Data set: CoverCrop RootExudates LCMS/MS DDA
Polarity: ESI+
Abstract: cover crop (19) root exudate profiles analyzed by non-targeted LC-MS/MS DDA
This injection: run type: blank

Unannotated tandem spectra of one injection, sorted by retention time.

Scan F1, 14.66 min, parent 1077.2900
221.089;100
373.097;73
432.086;70
463.374;64
616.204;55
716.357;67
746.853;73
754.257;55
755.976;61
810.616;85
1072.399;82
1073.743;73

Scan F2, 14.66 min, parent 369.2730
107.964;29
169.081;32
241.124;100
295.161;29
297.141;34
325.172;39
328.968;45
351.230;45
365.857;31

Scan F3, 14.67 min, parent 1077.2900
281.059;30
318.101;36
355.069;32
356.083;30
357.084;47
371.091;36
373.101;29
373.122;45
431.072;39
451.111;33
483.287;29
521.141;32
524.139;32
558.350;39
571.149;47
876.538;100
888.870;55
991.963;32
1013.940;30
1040.465;32

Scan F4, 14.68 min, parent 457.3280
89.051;73
163.148;51
276.104;49
295.174;100
315.146;70
349.268;54
398.176;49

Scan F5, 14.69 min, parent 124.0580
66.035;32
81.055;29
83.059;100
83.064;86
84.065;19
94.063;27
107.057;19

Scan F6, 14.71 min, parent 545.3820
90.974;100
309.163;74
311.118;67
341.101;82
383.190;82
426.280;67
428.028;67
441.192;70
501.310;67

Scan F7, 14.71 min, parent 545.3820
145.991;34
161.080;30
279.083;37
358.972;28
391.935;30
456.276;44
463.176;41
472.253;100
500.365;33

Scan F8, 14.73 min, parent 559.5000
189.044;75
347.078;100
369.800;59
378.135;75
434.106;56
445.302;62
460.354;66
514.921;62

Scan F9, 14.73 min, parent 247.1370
66.038;12
83.057;3
107.063;11
124.089;100
148.088;18
166.103;4
201.052;7
207.032;8

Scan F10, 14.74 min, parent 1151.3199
371.101;18
429.094;21
449.126;20
596.916;24
676.302;25
690.642;16
693.168;15
990.333;15
1068.258;53
1109.261;29
1151.320;100

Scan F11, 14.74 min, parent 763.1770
83.092;38
285.073;54
351.226;28
369.383;31
412.284;35
428.172;33
429.787;29
430.085;28
449.345;23
496.330;35
505.115;50
508.111;24
525.338;40
525.849;24
555.884;24
577.392;23
614.826;35
621.913;44
670.919;23
671.465;26
682.936;26
684.833;26
717.453;24
723.451;47
743.857;31
749.510;41
761.030;32
763.174;100

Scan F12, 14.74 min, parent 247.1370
78.038;3
83.062;8
93.066;3
107.060;3
124.088;100
124.096;29
125.091;3
135.102;4
141.010;9
148.087;20
148.096;3
164.117;3
189.117;6
201.045;6
202.059;4
207.033;8
215.018;3
218.093;6
227.056;3
